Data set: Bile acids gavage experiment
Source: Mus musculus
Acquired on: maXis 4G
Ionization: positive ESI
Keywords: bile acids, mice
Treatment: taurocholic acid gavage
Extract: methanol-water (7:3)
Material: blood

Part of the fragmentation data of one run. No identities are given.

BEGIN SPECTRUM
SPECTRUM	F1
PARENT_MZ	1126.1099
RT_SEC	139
| ProductMz | abundance |
| ---: | ---: |
| 146.0637 | 35 |
| 188.0715 | 521 |
| 189.0780 | 93 |
| 205.0974 | 999 |
| 206.1001 | 64 |
| 207.1193 | 26 |
| 227.0768 | 25 |
| 292.1012 | 23 |
| 922.0110 | 149 |
| 923.0157 | 45 |
END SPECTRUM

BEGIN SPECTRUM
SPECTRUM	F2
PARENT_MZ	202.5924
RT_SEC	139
| ProductMz | abundance |
| ---: | ---: |
| 91.0579 | 31 |
| 115.0581 | 144 |
| 117.0634 | 112 |
| 118.0683 | 999 |
| 130.0668 | 158 |
| 132.0844 | 307 |
| 142.0678 | 301 |
| 143.0761 | 414 |
| 144.0840 | 460 |
| 146.0628 | 907 |
| 155.0650 | 28 |
| 159.0955 | 102 |
| 160.0735 | 55 |
| 170.0594 | 199 |
| 188.0422 | 27 |
| 188.0714 | 119 |
END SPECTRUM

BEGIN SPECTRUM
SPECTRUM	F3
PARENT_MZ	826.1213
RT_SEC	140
| ProductMz | abundance |
| ---: | ---: |
| 177.0334 | 43 |
| 188.0367 | 81 |
| 188.0728 | 498 |
| 189.0737 | 65 |
| 205.0990 | 136 |
| 227.0905 | 57 |
| 249.0533 | 43 |
| 600.1126 | 47 |
| 622.0301 | 999 |
| 623.0453 | 59 |
END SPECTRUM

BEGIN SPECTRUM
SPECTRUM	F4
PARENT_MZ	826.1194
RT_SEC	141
| ProductMz | abundance |
| ---: | ---: |
| 148.0678 | 69 |
| 188.0717 | 559 |
| 189.0750 | 62 |
| 205.0981 | 156 |
| 227.0750 | 58 |
| 290.0428 | 56 |
| 417.1335 | 49 |
| 622.0333 | 999 |
| 623.0303 | 206 |
END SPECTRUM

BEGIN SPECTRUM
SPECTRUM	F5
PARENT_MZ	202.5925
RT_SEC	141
| ProductMz | abundance |
| ---: | ---: |
| 91.0590 | 79 |
| 115.0578 | 126 |
| 116.0669 | 24 |
| 117.0617 | 111 |
| 118.0687 | 999 |
| 130.0676 | 169 |
| 132.0834 | 367 |
| 142.0685 | 214 |
| 143.0757 | 462 |
| 144.0828 | 443 |
| 145.0670 | 23 |
| 146.0618 | 885 |
| 159.0719 | 21 |
| 159.0943 | 166 |
| 160.0769 | 39 |
| 170.0616 | 207 |
| 188.0705 | 130 |
END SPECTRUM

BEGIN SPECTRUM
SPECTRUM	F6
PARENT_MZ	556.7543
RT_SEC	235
| ProductMz | abundance |
| ---: | ---: |
| 84.0491 | 106 |
| 106.0528 | 85 |
| 110.0761 | 424 |
| 129.1089 | 116 |
| 132.1049 | 250 |
| 136.0780 | 164 |
| 173.0966 | 76 |
| 193.1028 | 73 |
| 231.1730 | 125 |
| 235.0973 | 73 |
| 235.1207 | 148 |
| 237.1228 | 999 |
| 238.1237 | 157 |
| 265.1201 | 203 |
| 266.1589 | 108 |
| 285.1361 | 130 |
| 401.1515 | 71 |
| 466.2365 | 71 |
| 497.2094 | 109 |
| 497.2281 | 110 |
| 518.2455 | 67 |
| 554.2367 | 93 |
END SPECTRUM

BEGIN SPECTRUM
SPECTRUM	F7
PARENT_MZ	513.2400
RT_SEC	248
| ProductMz | abundance |
| ---: | ---: |
| 126.0255 | 180 |
| 145.1027 | 52 |
| 161.1353 | 73 |
| 169.0988 | 60 |
| 199.1465 | 80 |
| 208.0651 | 168 |
| 209.1353 | 63 |
| 227.1413 | 67 |
| 237.1224 | 97 |
| 255.1796 | 58 |
| 265.1215 | 79 |
| 295.2447 | 67 |
| 319.2354 | 128 |
| 337.2496 | 476 |
| 352.1649 | 65 |
| 411.2883 | 49 |
| 422.0764 | 70 |
| 460.2505 | 68 |
| 462.2643 | 999 |
| 463.2664 | 77 |
| 478.2600 | 61 |
| 480.2773 | 153 |
END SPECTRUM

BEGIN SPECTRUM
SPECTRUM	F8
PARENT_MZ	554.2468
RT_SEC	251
| ProductMz | abundance |
| ---: | ---: |
| 110.0721 | 36 |
| 147.1114 | 34 |
| 148.0054 | 410 |
| 175.1178 | 39 |
| 175.1514 | 34 |
| 184.0718 | 46 |
| 211.1528 | 50 |
| 337.2426 | 36 |
| 412.2491 | 35 |
| 481.2762 | 42 |
| 484.2470 | 47 |
| 500.2385 | 46 |
| 502.2595 | 56 |
| 503.2659 | 46 |
| 518.2201 | 116 |
| 519.2338 | 55 |
| 520.2678 | 76 |
| 536.2333 | 455 |
| 537.2291 | 61 |
| 538.2299 | 40 |
| 538.2728 | 49 |
| 554.2406 | 999 |
END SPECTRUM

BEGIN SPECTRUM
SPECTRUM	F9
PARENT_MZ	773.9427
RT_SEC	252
| ProductMz | abundance |
| ---: | ---: |
| 126.0246 | 24 |
| 337.2520 | 33 |
| 355.2605 | 46 |
| 462.2640 | 292 |
| 463.2697 | 71 |
| 464.2637 | 29 |
| 480.2762 | 999 |
| 481.2790 | 290 |
| 482.2795 | 100 |
| 483.2703 | 23 |
| 498.2871 | 170 |
| 499.2916 | 64 |
| 516.2983 | 202 |
| 517.3004 | 68 |
END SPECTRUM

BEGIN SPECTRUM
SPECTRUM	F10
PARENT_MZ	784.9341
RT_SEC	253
| ProductMz | abundance |
| ---: | ---: |
| 126.0281 | 24 |
| 337.2490 | 34 |
| 355.2560 | 35 |
| 462.2659 | 221 |
| 463.2677 | 68 |
| 480.2778 | 999 |
| 481.2776 | 340 |
| 482.2776 | 95 |
| 498.2838 | 212 |
| 499.2859 | 50 |
| 502.2635 | 22 |
| 516.2975 | 414 |
| 517.3001 | 123 |
| 518.3030 | 54 |
| 520.2690 | 29 |
| 533.3238 | 38 |
| 538.2788 | 391 |
| 539.2849 | 164 |
| 540.2754 | 42 |
END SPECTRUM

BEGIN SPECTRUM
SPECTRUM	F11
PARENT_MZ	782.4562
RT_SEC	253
| ProductMz | abundance |
| ---: | ---: |
| 126.0239 | 21 |
| 462.2675 | 194 |
| 463.2675 | 83 |
| 480.2766 | 999 |
| 481.2789 | 304 |
| 482.2781 | 97 |
| 498.2860 | 179 |
| 499.2888 | 65 |
| 516.2962 | 399 |
| 517.3002 | 104 |
| 518.2910 | 27 |
| 520.2672 | 37 |
| 533.3253 | 53 |
| 538.2795 | 318 |
| 539.2818 | 91 |
| 540.2809 | 25 |
END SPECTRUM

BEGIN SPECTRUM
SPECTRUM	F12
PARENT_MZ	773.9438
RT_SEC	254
| ProductMz | abundance |
| ---: | ---: |
| 126.0249 | 21 |
| 337.2509 | 29 |
| 462.2643 | 174 |
| 463.2672 | 56 |
| 480.2753 | 999 |
| 481.2784 | 279 |
| 482.2763 | 81 |
| 498.2869 | 125 |
| 499.2876 | 43 |
| 516.2967 | 139 |
| 517.3001 | 47 |
END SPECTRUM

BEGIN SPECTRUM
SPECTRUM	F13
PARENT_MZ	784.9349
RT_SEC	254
| ProductMz | abundance |
| ---: | ---: |
| 355.2630 | 21 |
| 462.2640 | 183 |
| 463.2716 | 42 |
| 464.2715 | 23 |
| 480.2766 | 999 |
| 481.2782 | 308 |
| 482.2800 | 94 |
| 498.2880 | 127 |
| 499.2891 | 61 |
| 514.2810 | 22 |
| 516.3002 | 239 |
| 517.3029 | 49 |
| 518.2994 | 29 |
| 520.2733 | 29 |
| 533.3254 | 26 |
| 538.2798 | 395 |
| 539.2827 | 113 |
| 540.2883 | 31 |
END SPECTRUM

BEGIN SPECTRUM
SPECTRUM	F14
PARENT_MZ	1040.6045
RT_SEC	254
| ProductMz | abundance |
| ---: | ---: |
| 462.2678 | 67 |
| 463.2735 | 31 |
| 480.2744 | 999 |
| 481.2784 | 300 |
| 482.2814 | 84 |
| 483.2812 | 26 |
| 496.2675 | 30 |
| 498.2882 | 150 |
| 499.2908 | 114 |
| 514.2787 | 31 |
| 516.2975 | 499 |
| 517.2982 | 169 |
| 518.2978 | 57 |
| 520.2938 | 26 |
| 533.3165 | 86 |
| 538.2787 | 172 |
| 539.2846 | 76 |
| 1031.5895 | 510 |
| 1032.5956 | 360 |
| 1033.5956 | 164 |
| 1034.5889 | 72 |
| 1035.6014 | 25 |
END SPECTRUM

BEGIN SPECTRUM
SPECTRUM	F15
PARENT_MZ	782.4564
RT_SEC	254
| ProductMz | abundance |
| ---: | ---: |
| 126.0261 | 23 |
| 355.2629 | 28 |
| 462.2648 | 119 |
| 463.2681 | 46 |
| 480.2761 | 999 |
| 481.2802 | 272 |
| 482.2841 | 73 |
| 498.2862 | 182 |
| 499.2896 | 98 |
| 516.2950 | 260 |
| 517.3047 | 61 |
| 518.3054 | 26 |
| 520.2656 | 26 |
| 533.3306 | 48 |
| 538.2782 | 323 |
| 539.2841 | 83 |
END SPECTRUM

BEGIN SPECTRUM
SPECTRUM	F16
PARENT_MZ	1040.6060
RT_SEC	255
| ProductMz | abundance |
| ---: | ---: |
| 462.2682 | 48 |
| 480.2755 | 999 |
| 481.2785 | 317 |
| 482.2779 | 126 |
| 483.2723 | 44 |
| 498.2863 | 251 |
| 499.2876 | 41 |
| 500.2861 | 43 |
| 516.2957 | 464 |
| 517.2994 | 134 |
| 518.2934 | 48 |
| 519.2960 | 22 |
| 533.3232 | 93 |
| 538.1988 | 23 |
| 538.2803 | 296 |
| 539.2838 | 74 |
| 540.2893 | 43 |
| 1031.5906 | 591 |
| 1032.5946 | 374 |
| 1033.5985 | 192 |
| 1034.5928 | 64 |
| 1035.5912 | 31 |
END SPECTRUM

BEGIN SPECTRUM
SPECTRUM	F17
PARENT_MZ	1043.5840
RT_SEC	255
| ProductMz | abundance |
| ---: | ---: |
| 462.2673 | 38 |
| 480.2768 | 999 |
| 481.2791 | 285 |
| 482.2719 | 121 |
| 483.2828 | 22 |
| 498.2840 | 156 |
| 499.2865 | 90 |
| 500.2916 | 28 |
| 516.2973 | 387 |
| 517.2974 | 136 |
| 518.2939 | 55 |
| 532.2885 | 28 |
| 533.3182 | 76 |
| 535.3185 | 24 |
| 538.2784 | 275 |
| 539.2831 | 72 |
| 540.2816 | 25 |
| 1031.5068 | 32 |
| 1031.5872 | 554 |
| 1032.5940 | 347 |
| 1033.5898 | 189 |
| 1034.5940 | 64 |
END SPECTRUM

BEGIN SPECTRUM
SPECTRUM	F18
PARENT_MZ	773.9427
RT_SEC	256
| ProductMz | abundance |
| ---: | ---: |
| 126.0252 | 39 |
| 337.2511 | 21 |
| 462.2656 | 207 |
| 463.2704 | 58 |
| 480.2765 | 999 |
| 481.2798 | 287 |
| 482.2787 | 82 |
| 498.2872 | 216 |
| 499.2910 | 73 |
| 500.2887 | 25 |
| 516.2956 | 80 |
| 517.3019 | 21 |
END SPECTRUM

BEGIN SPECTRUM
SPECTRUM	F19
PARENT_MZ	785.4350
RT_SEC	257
| ProductMz | abundance |
| ---: | ---: |
| 126.0256 | 22 |
| 355.2645 | 24 |
| 462.2638 | 208 |
| 463.2659 | 67 |
| 480.2764 | 999 |
| 481.2792 | 390 |
| 482.2794 | 112 |
| 483.2819 | 28 |
| 498.2865 | 262 |
| 499.2899 | 99 |
| 500.2970 | 31 |
| 514.2759 | 20 |
| 516.2956 | 171 |
| 517.2974 | 76 |
| 518.3038 | 44 |
| 520.2682 | 20 |
| 533.3227 | 57 |
| 534.3257 | 30 |
| 538.2802 | 400 |
| 539.2815 | 128 |
| 540.2839 | 48 |
END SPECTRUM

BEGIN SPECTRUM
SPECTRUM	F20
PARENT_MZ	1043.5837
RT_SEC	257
| ProductMz | abundance |
| ---: | ---: |
| 462.2645 | 97 |
| 480.2754 | 999 |
| 481.2771 | 292 |
| 482.2760 | 106 |
| 496.2687 | 40 |
| 498.2848 | 358 |
| 499.2870 | 165 |
| 514.2712 | 53 |
| 516.2963 | 459 |
| 517.3006 | 154 |
| 518.2969 | 33 |
| 531.3041 | 35 |
| 533.3228 | 126 |
| 538.2767 | 455 |
| 539.2784 | 164 |
| 540.2770 | 32 |
| 1029.5734 | 48 |
| 1031.5876 | 798 |
| 1032.5956 | 463 |
| 1033.5908 | 261 |
| 1034.5925 | 68 |
| 1035.6017 | 39 |
END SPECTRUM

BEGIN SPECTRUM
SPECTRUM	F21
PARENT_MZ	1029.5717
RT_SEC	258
| ProductMz | abundance |
| ---: | ---: |
| 126.0245 | 23 |
| 462.2646 | 201 |
| 463.2685 | 48 |
| 478.2610 | 25 |
| 480.2757 | 999 |
| 481.2787 | 237 |
| 482.2765 | 53 |
| 496.2722 | 70 |
| 497.2716 | 25 |
| 498.2863 | 240 |
| 499.2899 | 54 |
| 514.2820 | 82 |
| 515.2855 | 26 |
| 516.2961 | 87 |
| 517.2985 | 23 |
END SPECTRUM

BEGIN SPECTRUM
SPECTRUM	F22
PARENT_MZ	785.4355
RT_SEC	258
| ProductMz | abundance |
| ---: | ---: |
| 337.2530 | 31 |
| 355.2597 | 32 |
| 462.2671 | 226 |
| 463.2686 | 62 |
| 478.2630 | 29 |
| 480.2762 | 999 |
| 481.2784 | 324 |
| 482.2774 | 122 |
| 496.2723 | 44 |
| 498.2870 | 272 |
| 499.2895 | 110 |
| 500.2852 | 52 |
| 514.2843 | 43 |
| 516.2966 | 190 |
| 517.2996 | 69 |
| 518.2964 | 33 |
| 520.2689 | 42 |
| 533.3248 | 73 |
| 536.2647 | 54 |
| 538.2800 | 355 |
| 539.2803 | 109 |
| 540.2848 | 47 |
END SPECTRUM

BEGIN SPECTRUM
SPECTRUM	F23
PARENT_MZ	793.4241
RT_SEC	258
| ProductMz | abundance |
| ---: | ---: |
| 126.0243 | 77 |
| 127.0270 | 42 |
| 355.2662 | 70 |
| 462.2603 | 263 |
| 463.2629 | 105 |
| 480.2768 | 999 |
| 481.2789 | 275 |
| 482.2748 | 102 |
| 496.2665 | 55 |
| 498.2892 | 295 |
| 499.2900 | 121 |
| 500.2913 | 56 |
| 514.2745 | 88 |
| 515.2885 | 41 |
| 516.3006 | 148 |
| 517.2977 | 95 |
| 520.2751 | 57 |
| 533.3313 | 93 |
| 536.2731 | 92 |
| 538.2755 | 525 |
| 539.2848 | 202 |
| 541.2765 | 70 |
END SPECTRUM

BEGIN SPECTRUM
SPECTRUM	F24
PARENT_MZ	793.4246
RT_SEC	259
| ProductMz | abundance |
| ---: | ---: |
| 126.0258 | 58 |
| 355.2577 | 56 |
| 450.2692 | 37 |
| 462.2641 | 222 |
| 463.2602 | 97 |
| 464.2674 | 56 |
| 478.2567 | 48 |
| 480.2765 | 999 |
| 481.2784 | 324 |
| 482.2734 | 144 |
| 498.2930 | 289 |
| 499.2914 | 93 |
| 514.2750 | 112 |
| 515.2941 | 46 |
| 516.2922 | 147 |
| 517.3007 | 50 |
| 520.2633 | 42 |
| 533.3148 | 90 |
| 536.2622 | 135 |
| 537.2709 | 35 |
| 538.2806 | 613 |
| 539.2905 | 174 |
END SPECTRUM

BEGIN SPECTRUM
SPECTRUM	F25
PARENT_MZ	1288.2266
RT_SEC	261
| ProductMz | abundance |
| ---: | ---: |
| 480.2795 | 218 |
| 481.2643 | 65 |
| 498.2380 | 59 |
| 498.2928 | 57 |
| 516.3005 | 85 |
| 517.3051 | 95 |
| 520.2762 | 66 |
| 1014.4411 | 54 |
| 1027.5686 | 105 |
| 1029.4509 | 56 |
| 1029.5786 | 345 |
| 1030.5833 | 224 |
| 1031.5902 | 999 |
| 1032.5944 | 547 |
| 1033.5962 | 359 |
| 1034.5879 | 262 |
| 1117.7023 | 56 |
| 1268.3241 | 61 |
END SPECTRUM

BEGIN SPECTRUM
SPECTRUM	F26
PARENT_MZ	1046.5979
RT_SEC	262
| ProductMz | abundance |
| ---: | ---: |
| 462.2621 | 216 |
| 480.2774 | 999 |
| 481.2810 | 262 |
| 496.2684 | 450 |
| 498.2848 | 427 |
| 499.2736 | 214 |
| 514.2823 | 468 |
| 515.2947 | 121 |
| 516.2959 | 711 |
| 517.3010 | 133 |
| 531.3140 | 529 |
| 532.3097 | 200 |
| 533.3255 | 507 |
| 534.3217 | 176 |
| 536.2615 | 340 |
| 538.2799 | 481 |
| 1027.5585 | 101 |
| 1029.5741 | 429 |
| 1030.5840 | 299 |
| 1031.5978 | 793 |
| 1032.5962 | 419 |
| 1033.5751 | 149 |
END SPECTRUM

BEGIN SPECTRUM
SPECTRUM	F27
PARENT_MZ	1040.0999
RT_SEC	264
| ProductMz | abundance |
| ---: | ---: |
| 480.2715 | 999 |
| 481.2869 | 294 |
| 482.2343 | 114 |
| 496.2827 | 571 |
| 498.2771 | 229 |
| 499.2847 | 138 |
| 514.2765 | 326 |
| 515.2808 | 185 |
| 516.3007 | 230 |
| 517.3070 | 204 |
| 533.3255 | 143 |
| 534.3279 | 107 |
| 536.2734 | 216 |
| 537.2586 | 135 |
| 538.2737 | 221 |
| 1013.5785 | 139 |
| 1029.5709 | 310 |
| 1030.5703 | 204 |
| 1031.5820 | 508 |
| 1032.5924 | 391 |
| 1033.5861 | 233 |
| 1035.6000 | 125 |
END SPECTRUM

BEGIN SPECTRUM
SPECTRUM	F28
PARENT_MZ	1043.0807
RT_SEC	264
| ProductMz | abundance |
| ---: | ---: |
| 462.2626 | 182 |
| 480.2747 | 999 |
| 481.2827 | 154 |
| 482.2774 | 137 |
| 496.2702 | 625 |
| 497.2727 | 86 |
| 498.2913 | 179 |
| 514.2797 | 376 |
| 515.2757 | 180 |
| 516.2968 | 265 |
| 517.2962 | 128 |
| 531.3046 | 283 |
| 532.2986 | 136 |
| 533.3370 | 116 |
| 536.2784 | 153 |
| 537.2767 | 83 |
| 538.2850 | 204 |
| 1029.5791 | 323 |
| 1030.5613 | 132 |
| 1031.5942 | 457 |
| 1032.6123 | 232 |
| 1033.5986 | 109 |
END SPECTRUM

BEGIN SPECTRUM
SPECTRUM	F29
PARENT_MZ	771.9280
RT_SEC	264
| ProductMz | abundance |
| ---: | ---: |
| 126.0274 | 63 |
| 450.2526 | 23 |
| 460.2478 | 44 |
| 462.1955 | 22 |
| 462.2669 | 250 |
| 463.2699 | 100 |
| 478.2625 | 40 |
| 479.2703 | 24 |
| 480.2050 | 23 |
| 480.2777 | 999 |
| 481.2785 | 291 |
| 482.2802 | 80 |
| 483.2799 | 25 |
| 496.2741 | 335 |
| 497.2728 | 63 |
| 498.2844 | 227 |
| 499.2783 | 43 |
| 500.2589 | 24 |
| 500.2943 | 21 |
| 514.2802 | 152 |
| 515.2783 | 37 |
| 516.2963 | 194 |
END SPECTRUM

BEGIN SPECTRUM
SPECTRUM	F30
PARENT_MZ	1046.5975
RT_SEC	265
| ProductMz | abundance |
| ---: | ---: |
| 462.2652 | 212 |
| 478.2595 | 115 |
| 480.2754 | 999 |
| 481.2779 | 213 |
| 482.2800 | 64 |
| 496.2733 | 532 |
| 497.2737 | 218 |
| 498.2867 | 340 |
| 499.2891 | 80 |
| 500.2908 | 52 |
| 514.2798 | 201 |
| 516.2932 | 286 |
| 518.2607 | 51 |
| 531.3126 | 99 |
| 533.3168 | 99 |
| 536.2607 | 208 |
| 537.2932 | 56 |
| 538.2780 | 221 |
| 539.2896 | 54 |
| 1011.5628 | 115 |
| 1031.5809 | 132 |
| 1032.6102 | 56 |
END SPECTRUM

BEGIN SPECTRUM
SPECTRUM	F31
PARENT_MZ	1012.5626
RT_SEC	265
| ProductMz | abundance |
| ---: | ---: |
| 126.0285 | 49 |
| 229.1181 | 67 |
| 260.1043 | 63 |
| 337.2514 | 70 |
| 353.2479 | 38 |
| 373.1966 | 40 |
| 460.2464 | 64 |
| 461.2421 | 62 |
| 462.2610 | 211 |
| 463.2709 | 110 |
| 464.2577 | 51 |
| 478.2595 | 226 |
| 479.2711 | 56 |
| 480.2760 | 444 |
| 481.2715 | 95 |
| 496.2704 | 999 |
| 497.2766 | 391 |
| 498.2796 | 236 |
| 499.2793 | 102 |
| 516.2875 | 52 |
| 538.2776 | 39 |
| 887.5729 | 38 |
END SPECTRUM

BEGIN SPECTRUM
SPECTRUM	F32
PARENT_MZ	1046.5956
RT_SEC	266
| ProductMz | abundance |
| ---: | ---: |
| 126.0255 | 55 |
| 462.2669 | 72 |
| 478.2677 | 56 |
| 480.2778 | 542 |
| 481.2804 | 119 |
| 482.2842 | 41 |
| 496.2721 | 999 |
| 497.2728 | 286 |
| 498.2820 | 153 |
| 514.2851 | 112 |
| 516.2957 | 120 |
| 517.2965 | 76 |
| 518.2528 | 170 |
| 519.2557 | 54 |
| 531.3087 | 47 |
| 532.2983 | 51 |
| 533.3242 | 42 |
| 536.2580 | 157 |
| 538.2827 | 145 |
| 539.2892 | 55 |
| 991.5295 | 43 |
| 1011.5563 | 51 |
END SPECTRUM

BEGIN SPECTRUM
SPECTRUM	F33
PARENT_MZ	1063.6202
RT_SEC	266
| ProductMz | abundance |
| ---: | ---: |
| 478.2573 | 75 |
| 480.2737 | 104 |
| 496.2680 | 999 |
| 497.2773 | 239 |
| 498.2742 | 300 |
| 514.2762 | 81 |
| 516.2949 | 98 |
| 517.3097 | 113 |
| 518.2599 | 264 |
| 519.2751 | 83 |
| 520.2523 | 80 |
| 531.3060 | 167 |
| 533.3239 | 197 |
| 536.2600 | 179 |
| 538.2794 | 220 |
| 1011.5537 | 222 |
| 1029.5707 | 83 |
| 1031.5543 | 99 |
| 1031.5946 | 107 |
| 1032.5394 | 115 |
| 1033.5463 | 123 |
| 1049.5408 | 83 |
END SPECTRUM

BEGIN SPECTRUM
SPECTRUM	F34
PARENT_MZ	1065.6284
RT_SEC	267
| ProductMz | abundance |
| ---: | ---: |
| 480.2796 | 341 |
| 481.2747 | 121 |
| 496.2727 | 999 |
| 497.2805 | 210 |
| 498.2810 | 191 |
| 516.2996 | 227 |
| 518.2573 | 393 |
| 531.3048 | 221 |
| 533.3237 | 234 |
| 536.2719 | 185 |
| 538.2786 | 403 |
| 992.5493 | 113 |
| 1011.5842 | 257 |
| 1012.5724 | 201 |
| 1013.5523 | 112 |
| 1029.5765 | 163 |
| 1031.5637 | 208 |
| 1033.5859 | 176 |
| 1034.5538 | 132 |
| 1049.5098 | 132 |
| 1050.5229 | 106 |
| 1051.5371 | 119 |
END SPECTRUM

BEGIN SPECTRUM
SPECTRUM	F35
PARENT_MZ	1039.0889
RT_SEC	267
| ProductMz | abundance |
| ---: | ---: |
| 480.2711 | 288 |
| 483.3379 | 81 |
| 496.2730 | 999 |
| 497.2756 | 287 |
| 498.2832 | 122 |
| 499.2818 | 158 |
| 514.2773 | 136 |
| 516.3002 | 120 |
| 518.2715 | 173 |
| 519.2703 | 99 |
| 520.2559 | 88 |
| 522.2773 | 102 |
| 531.3005 | 122 |
| 536.2477 | 160 |
| 537.2711 | 152 |
| 538.2706 | 166 |
| 539.2757 | 162 |
| 991.5451 | 91 |
| 1011.5582 | 133 |
| 1012.5622 | 131 |
| 1013.5551 | 137 |
| 1031.5804 | 227 |
END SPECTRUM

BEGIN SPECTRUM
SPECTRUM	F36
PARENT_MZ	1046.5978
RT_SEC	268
| ProductMz | abundance |
| ---: | ---: |
| 126.0259 | 68 |
| 335.2354 | 50 |
| 462.2575 | 57 |
| 478.2663 | 65 |
| 480.2768 | 311 |
| 481.2800 | 135 |
| 496.2682 | 999 |
| 497.2732 | 270 |
| 498.2820 | 283 |
| 499.2766 | 46 |
| 514.2833 | 63 |
| 516.2999 | 122 |
| 517.2916 | 51 |
| 518.2570 | 189 |
| 519.2526 | 49 |
| 520.2474 | 73 |
| 533.3187 | 53 |
| 536.2611 | 174 |
| 538.2799 | 132 |
| 539.2877 | 52 |
| 886.5356 | 52 |
| 1012.5455 | 50 |
END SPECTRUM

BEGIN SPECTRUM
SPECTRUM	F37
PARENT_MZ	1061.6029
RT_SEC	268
| ProductMz | abundance |
| ---: | ---: |
| 464.2851 | 159 |
| 478.2682 | 88 |
| 480.2731 | 267 |
| 481.2776 | 137 |
| 496.2225 | 150 |
| 496.2742 | 999 |
| 497.2801 | 464 |
| 498.2815 | 208 |
| 516.3010 | 123 |
| 517.3092 | 71 |
| 518.2469 | 264 |
| 520.2658 | 99 |
| 531.3236 | 177 |
| 532.2997 | 94 |
| 533.3087 | 99 |
| 536.2590 | 106 |
| 538.2721 | 107 |
| 538.3025 | 94 |
| 539.2814 | 129 |
| 560.2718 | 154 |
| 992.5320 | 72 |
| 1011.5591 | 120 |
END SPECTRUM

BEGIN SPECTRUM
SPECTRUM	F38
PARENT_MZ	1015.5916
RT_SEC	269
| ProductMz | abundance |
| ---: | ---: |
| 126.0240 | 81 |
| 260.1064 | 68 |
| 337.2516 | 38 |
| 460.2596 | 36 |
| 462.2646 | 170 |
| 463.2771 | 57 |
| 464.2824 | 859 |
| 465.2825 | 175 |
| 466.2852 | 59 |
| 478.2623 | 98 |
| 480.2787 | 999 |
| 481.2807 | 309 |
| 482.2890 | 240 |
| 483.2897 | 64 |
| 496.2710 | 583 |
| 497.2762 | 188 |
| 498.2882 | 240 |
| 499.2825 | 110 |
| 500.2924 | 62 |
| 514.2880 | 50 |
| 516.2938 | 114 |
| 517.2930 | 40 |
END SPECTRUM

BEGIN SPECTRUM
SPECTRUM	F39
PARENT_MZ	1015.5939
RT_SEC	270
| ProductMz | abundance |
| ---: | ---: |
| 337.2455 | 37 |
| 344.1775 | 30 |
| 460.2584 | 71 |
| 462.2671 | 278 |
| 463.2713 | 57 |
| 464.2800 | 924 |
| 465.2876 | 227 |
| 466.2919 | 91 |
| 478.2592 | 142 |
| 479.2574 | 85 |
| 480.2760 | 999 |
| 481.2786 | 280 |
| 482.2867 | 160 |
| 483.2903 | 70 |
| 496.2708 | 320 |
| 497.2762 | 137 |
| 498.2847 | 270 |
| 499.2894 | 125 |
| 500.2998 | 74 |
| 514.2907 | 67 |
| 516.2892 | 103 |
| 517.3061 | 33 |
END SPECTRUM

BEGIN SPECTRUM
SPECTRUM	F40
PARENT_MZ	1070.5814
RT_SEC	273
| ProductMz | abundance |
| ---: | ---: |
| 462.2686 | 291 |
| 480.2816 | 300 |
| 481.2783 | 147 |
| 498.2907 | 460 |
| 499.2952 | 162 |
| 516.2971 | 548 |
| 520.2733 | 139 |
| 533.3248 | 213 |
| 536.2615 | 381 |
| 537.2684 | 102 |
| 538.2755 | 999 |
| 539.2802 | 326 |
| 540.2822 | 156 |
| 554.2451 | 99 |
| 560.2526 | 121 |
| 1031.5919 | 290 |
| 1032.6135 | 141 |
| 1033.5702 | 119 |
| 1051.5300 | 229 |
| 1053.5728 | 255 |
| 1054.5718 | 210 |
| 1055.5585 | 188 |
END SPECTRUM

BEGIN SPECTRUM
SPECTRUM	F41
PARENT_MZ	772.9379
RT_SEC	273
| ProductMz | abundance |
| ---: | ---: |
| 337.2516 | 99 |
| 460.2539 | 39 |
| 462.2657 | 999 |
| 463.2671 | 228 |
| 464.2618 | 90 |
| 478.2646 | 61 |
| 479.2661 | 25 |
| 480.2753 | 675 |
| 481.2793 | 245 |
| 482.2753 | 89 |
| 496.2702 | 34 |
| 498.2853 | 623 |
| 499.2913 | 213 |
| 500.2905 | 58 |
| 514.2779 | 39 |
| 515.2827 | 23 |
| 516.2984 | 329 |
| 517.3002 | 119 |
| 518.2814 | 20 |
| 538.2762 | 44 |
END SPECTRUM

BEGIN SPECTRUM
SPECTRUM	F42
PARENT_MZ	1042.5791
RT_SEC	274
| ProductMz | abundance |
| ---: | ---: |
| 462.2686 | 189 |
| 463.2706 | 114 |
| 480.2792 | 179 |
| 481.2779 | 101 |
| 498.2888 | 321 |
| 499.2890 | 152 |
| 514.2769 | 116 |
| 516.2981 | 481 |
| 517.3058 | 146 |
| 518.2944 | 120 |
| 531.3118 | 81 |
| 533.3201 | 395 |
| 534.3239 | 189 |
| 536.2608 | 118 |
| 538.2776 | 343 |
| 539.2778 | 129 |
| 1029.5830 | 118 |
| 1031.5867 | 999 |
| 1032.5970 | 437 |
| 1033.5892 | 283 |
| 1034.5909 | 147 |
| 1035.5941 | 85 |
END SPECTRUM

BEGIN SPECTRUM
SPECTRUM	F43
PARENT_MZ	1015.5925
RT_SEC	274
| ProductMz | abundance |
| ---: | ---: |
| 337.2499 | 81 |
| 338.2528 | 21 |
| 462.2665 | 999 |
| 463.2687 | 322 |
| 464.2770 | 153 |
| 465.2774 | 36 |
| 478.2559 | 45 |
| 480.2757 | 729 |
| 481.2780 | 199 |
| 482.2768 | 52 |
| 496.2687 | 21 |
| 498.2877 | 611 |
| 499.2916 | 170 |
| 500.2956 | 40 |
| 514.2884 | 23 |
| 516.2978 | 237 |
| 517.2960 | 73 |
| 518.3010 | 23 |
| 1015.5966 | 24 |
END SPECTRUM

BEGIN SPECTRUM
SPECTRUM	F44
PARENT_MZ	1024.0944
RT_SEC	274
| ProductMz | abundance |
| ---: | ---: |
| 337.2454 | 38 |
| 462.2628 | 209 |
| 463.2744 | 59 |
| 464.2861 | 37 |
| 480.2706 | 295 |
| 481.2816 | 90 |
| 482.2765 | 30 |
| 496.2735 | 75 |
| 498.2872 | 662 |
| 499.2908 | 258 |
| 500.2920 | 169 |
| 514.2819 | 90 |
| 516.2949 | 999 |
| 517.3001 | 195 |
| 518.2977 | 44 |
| 533.3264 | 74 |
| 1013.5831 | 45 |
| 1013.6436 | 28 |
| 1015.5928 | 438 |
| 1016.6017 | 247 |
| 1017.5887 | 134 |
| 1018.5854 | 27 |
END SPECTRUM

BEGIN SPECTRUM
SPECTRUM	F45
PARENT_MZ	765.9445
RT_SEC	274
| ProductMz | abundance |
| ---: | ---: |
| 319.2386 | 28 |
| 337.2497 | 96 |
| 462.2647 | 999 |
| 463.2699 | 245 |
| 464.2793 | 224 |
| 465.2800 | 91 |
| 478.2627 | 24 |
| 480.2747 | 699 |
| 481.2782 | 264 |
| 482.2682 | 50 |
| 482.2934 | 52 |
| 483.2812 | 21 |
| 496.2606 | 22 |
| 498.2030 | 26 |
| 498.2864 | 620 |
| 499.2924 | 156 |
| 500.2920 | 80 |
| 516.2941 | 369 |
| 517.2996 | 129 |
| 518.3040 | 27 |
END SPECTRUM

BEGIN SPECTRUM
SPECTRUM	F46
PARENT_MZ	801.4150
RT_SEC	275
| ProductMz | abundance |
| ---: | ---: |
| 126.0283 | 47 |
| 145.1083 | 54 |
| 337.2460 | 68 |
| 338.2552 | 49 |
| 462.2641 | 999 |
| 463.2708 | 215 |
| 464.2538 | 69 |
| 478.2671 | 40 |
| 480.2780 | 442 |
| 481.2720 | 136 |
| 498.2907 | 418 |
| 499.2704 | 77 |
| 499.3073 | 84 |
| 500.2977 | 90 |
| 516.2946 | 431 |
| 517.3018 | 105 |
| 518.2031 | 40 |
| 518.2983 | 55 |
| 533.3173 | 72 |
| 534.1937 | 42 |
| 538.2812 | 184 |
| 539.2855 | 56 |
END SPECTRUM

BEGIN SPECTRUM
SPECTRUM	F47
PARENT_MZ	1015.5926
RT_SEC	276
| ProductMz | abundance |
| ---: | ---: |
| 337.2501 | 81 |
| 338.2561 | 24 |
| 462.2646 | 999 |
| 463.2699 | 319 |
| 464.2768 | 153 |
| 465.2757 | 36 |
| 480.2760 | 725 |
| 481.2772 | 237 |
| 482.2782 | 80 |
| 498.2867 | 721 |
| 499.2871 | 148 |
| 500.2887 | 56 |
| 516.2981 | 329 |
| 517.3001 | 97 |
| 518.2981 | 34 |
END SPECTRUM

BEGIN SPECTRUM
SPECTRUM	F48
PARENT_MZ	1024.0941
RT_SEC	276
| ProductMz | abundance |
| ---: | ---: |
| 462.2712 | 171 |
| 463.2651 | 53 |
| 464.2793 | 45 |
| 480.2727 | 356 |
| 481.2795 | 46 |
| 496.2671 | 45 |
| 497.2835 | 31 |
| 498.2240 | 36 |
| 498.2885 | 695 |
| 499.2924 | 203 |
| 500.2971 | 131 |
| 501.2861 | 33 |
| 516.2308 | 43 |
| 516.2962 | 999 |
| 517.3043 | 266 |
| 518.3007 | 60 |
| 519.2933 | 33 |
| 997.5973 | 27 |
| 1013.5862 | 35 |
| 1015.5914 | 466 |
| 1016.5944 | 210 |
| 1017.5900 | 138 |
END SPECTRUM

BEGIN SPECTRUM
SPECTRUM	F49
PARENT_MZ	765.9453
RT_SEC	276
| ProductMz | abundance |
| ---: | ---: |
| 319.2410 | 33 |
| 337.2488 | 109 |
| 338.2547 | 26 |
| 462.2648 | 999 |
| 463.2721 | 281 |
| 464.2761 | 211 |
| 465.2795 | 70 |
| 480.2777 | 658 |
| 481.2813 | 213 |
| 482.2784 | 99 |
| 483.3050 | 41 |
| 498.2163 | 30 |
| 498.2885 | 687 |
| 499.2397 | 21 |
| 499.2947 | 172 |
| 500.2957 | 96 |
| 516.3000 | 503 |
| 517.2996 | 119 |
| 518.3092 | 35 |
END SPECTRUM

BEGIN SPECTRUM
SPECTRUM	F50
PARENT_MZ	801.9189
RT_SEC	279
| ProductMz | abundance |
| ---: | ---: |
| 337.2491 | 160 |
| 355.2609 | 64 |
| 373.2766 | 88 |
| 462.2643 | 999 |
| 463.2649 | 391 |
| 464.2650 | 82 |
| 480.2749 | 682 |
| 481.2842 | 252 |
| 482.2756 | 66 |
| 483.2649 | 95 |
| 498.2860 | 619 |
| 499.2943 | 282 |
| 500.2860 | 115 |
| 516.2990 | 484 |
| 517.2997 | 189 |
| 518.2881 | 72 |
| 518.3151 | 85 |
| 533.3309 | 176 |
| 534.3276 | 80 |
| 538.2709 | 168 |
| 539.2806 | 60 |
| 551.2020 | 105 |
END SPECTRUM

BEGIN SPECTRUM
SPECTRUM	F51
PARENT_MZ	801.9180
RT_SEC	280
| ProductMz | abundance |
| ---: | ---: |
| 126.0224 | 44 |
| 337.2530 | 216 |
| 373.2878 | 52 |
| 462.2640 | 999 |
| 463.2693 | 222 |
| 464.2632 | 50 |
| 465.2768 | 46 |
| 480.2764 | 767 |
| 481.2801 | 250 |
| 482.2765 | 107 |
| 498.2231 | 46 |
| 498.2885 | 583 |
| 499.2924 | 128 |
| 500.2946 | 87 |
| 516.2966 | 468 |
| 517.2956 | 100 |
| 518.3048 | 50 |
| 533.1898 | 57 |
| 533.3192 | 92 |
| 538.2787 | 304 |
| 539.2776 | 80 |
| 560.2621 | 42 |
END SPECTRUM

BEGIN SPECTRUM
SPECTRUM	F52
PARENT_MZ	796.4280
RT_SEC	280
| ProductMz | abundance |
| ---: | ---: |
| 337.2438 | 96 |
| 395.2575 | 49 |
| 462.2644 | 751 |
| 463.2723 | 207 |
| 464.2653 | 71 |
| 480.2783 | 506 |
| 481.2789 | 168 |
| 482.2837 | 129 |
| 498.2842 | 450 |
| 499.2879 | 191 |
| 500.2967 | 72 |
| 516.2984 | 424 |
| 517.3013 | 214 |
| 518.2913 | 53 |
| 520.2803 | 88 |
| 533.3250 | 277 |
| 534.3298 | 74 |
| 538.2772 | 999 |
| 539.2286 | 50 |
| 539.2816 | 327 |
| 540.2820 | 127 |
| 560.2568 | 56 |
END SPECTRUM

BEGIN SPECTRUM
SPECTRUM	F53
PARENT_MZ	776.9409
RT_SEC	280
| ProductMz | abundance |
| ---: | ---: |
| 337.2497 | 108 |
| 338.2558 | 24 |
| 462.2655 | 999 |
| 463.2687 | 344 |
| 464.2700 | 116 |
| 465.2721 | 30 |
| 480.2750 | 669 |
| 481.2787 | 225 |
| 482.2760 | 71 |
| 498.2859 | 593 |
| 499.2908 | 210 |
| 500.2865 | 82 |
| 516.2967 | 368 |
| 517.2987 | 124 |
| 518.2967 | 37 |
| 538.2773 | 28 |
END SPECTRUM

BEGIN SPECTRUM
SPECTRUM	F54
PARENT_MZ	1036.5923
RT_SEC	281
| ProductMz | abundance |
| ---: | ---: |
| 462.2656 | 253 |
| 463.2689 | 197 |
| 464.2647 | 85 |
| 480.2742 | 383 |
| 481.2787 | 285 |
| 482.2767 | 113 |
| 498.2868 | 673 |
| 499.2905 | 406 |
| 500.2879 | 196 |
| 501.2919 | 45 |
| 516.2972 | 692 |
| 517.2990 | 424 |
| 518.2998 | 191 |
| 519.2964 | 66 |
| 533.3239 | 87 |
| 538.2808 | 49 |
| 1015.5837 | 45 |
| 1016.5959 | 51 |
| 1031.5953 | 543 |
| 1032.5940 | 999 |
| 1033.5936 | 781 |
| 1034.5935 | 308 |
END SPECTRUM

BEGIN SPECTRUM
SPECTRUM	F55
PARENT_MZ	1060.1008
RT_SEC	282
| ProductMz | abundance |
| ---: | ---: |
| 462.2589 | 297 |
| 480.2798 | 487 |
| 498.2847 | 629 |
| 498.3376 | 94 |
| 500.2889 | 129 |
| 516.2960 | 798 |
| 517.2996 | 236 |
| 518.2919 | 95 |
| 533.3215 | 999 |
| 534.3269 | 195 |
| 535.3189 | 172 |
| 538.2736 | 148 |
| 539.2622 | 110 |
| 540.2811 | 71 |
| 1031.5923 | 632 |
| 1032.5916 | 363 |
| 1033.5909 | 251 |
| 1034.6050 | 78 |
| 1048.6091 | 116 |
| 1053.5787 | 254 |
| 1054.5773 | 248 |
| 1055.5867 | 98 |
END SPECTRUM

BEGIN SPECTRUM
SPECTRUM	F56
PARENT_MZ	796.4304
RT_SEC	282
| ProductMz | abundance |
| ---: | ---: |
| 462.2640 | 673 |
| 463.2669 | 268 |
| 464.2713 | 54 |
| 465.2751 | 65 |
| 480.2737 | 509 |
| 481.2792 | 148 |
| 482.2715 | 63 |
| 498.2881 | 471 |
| 499.2904 | 199 |
| 500.2850 | 72 |
| 516.2953 | 376 |
| 517.3064 | 84 |
| 518.3049 | 54 |
| 520.2692 | 109 |
| 522.2659 | 56 |
| 533.3212 | 259 |
| 534.3265 | 62 |
| 538.2238 | 69 |
| 538.2792 | 999 |
| 539.2814 | 363 |
| 540.2790 | 70 |
| 560.2537 | 62 |
END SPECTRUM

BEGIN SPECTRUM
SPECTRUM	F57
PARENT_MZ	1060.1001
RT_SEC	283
| ProductMz | abundance |
| ---: | ---: |
| 462.2634 | 172 |
| 463.2830 | 84 |
| 480.2768 | 310 |
| 481.2719 | 236 |
| 498.2859 | 465 |
| 499.2987 | 119 |
| 500.2758 | 112 |
| 516.2945 | 929 |
| 517.2380 | 84 |
| 517.3027 | 138 |
| 518.2896 | 85 |
| 533.3253 | 757 |
| 534.3270 | 378 |
| 535.3295 | 120 |
| 538.2838 | 280 |
| 541.2875 | 107 |
| 1031.5923 | 999 |
| 1032.5974 | 559 |
| 1033.5789 | 164 |
| 1053.5764 | 527 |
| 1054.5742 | 175 |
| 1055.5667 | 97 |
END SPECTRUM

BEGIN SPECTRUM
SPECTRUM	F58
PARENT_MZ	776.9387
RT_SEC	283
| ProductMz | abundance |
| ---: | ---: |
| 126.0246 | 30 |
| 319.2395 | 29 |
| 337.2530 | 123 |
| 338.2574 | 41 |
| 462.2662 | 999 |
| 463.2685 | 350 |
| 464.2693 | 115 |
| 480.2749 | 590 |
| 481.2791 | 259 |
| 482.2753 | 90 |
| 483.2760 | 35 |
| 498.2859 | 580 |
| 499.2901 | 261 |
| 500.2901 | 68 |
| 501.3013 | 20 |
| 516.2987 | 307 |
| 517.2968 | 112 |
| 518.2985 | 37 |
| 538.2786 | 43 |
| 539.2865 | 25 |
END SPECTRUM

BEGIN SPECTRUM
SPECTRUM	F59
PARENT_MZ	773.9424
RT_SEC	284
| ProductMz | abundance |
| ---: | ---: |
| 319.2419 | 25 |
| 337.2478 | 63 |
| 338.2521 | 30 |
| 462.2658 | 999 |
| 463.2676 | 290 |
| 464.2708 | 53 |
| 480.2766 | 588 |
| 481.2780 | 164 |
| 482.2802 | 62 |
| 498.2875 | 539 |
| 499.2899 | 173 |
| 500.2915 | 47 |
| 516.2990 | 369 |
| 517.3010 | 81 |
| 518.2990 | 26 |
| 538.2809 | 34 |
END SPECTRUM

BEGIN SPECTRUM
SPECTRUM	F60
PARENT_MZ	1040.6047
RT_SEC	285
| ProductMz | abundance |
| ---: | ---: |
| 462.2617 | 149 |
| 463.2723 | 158 |
| 480.2831 | 276 |
| 481.2726 | 183 |
| 498.2871 | 306 |
| 499.2882 | 123 |
| 516.2934 | 707 |
| 517.3009 | 147 |
| 518.2961 | 73 |
| 519.2910 | 93 |
| 533.2341 | 65 |
| 533.3263 | 366 |
| 535.3239 | 87 |
| 538.2826 | 348 |
| 539.2731 | 122 |
| 540.2794 | 100 |
| 1015.5872 | 113 |
| 1031.5883 | 999 |
| 1032.5975 | 424 |
| 1033.6073 | 218 |
| 1035.5428 | 56 |
| 1035.6185 | 56 |
END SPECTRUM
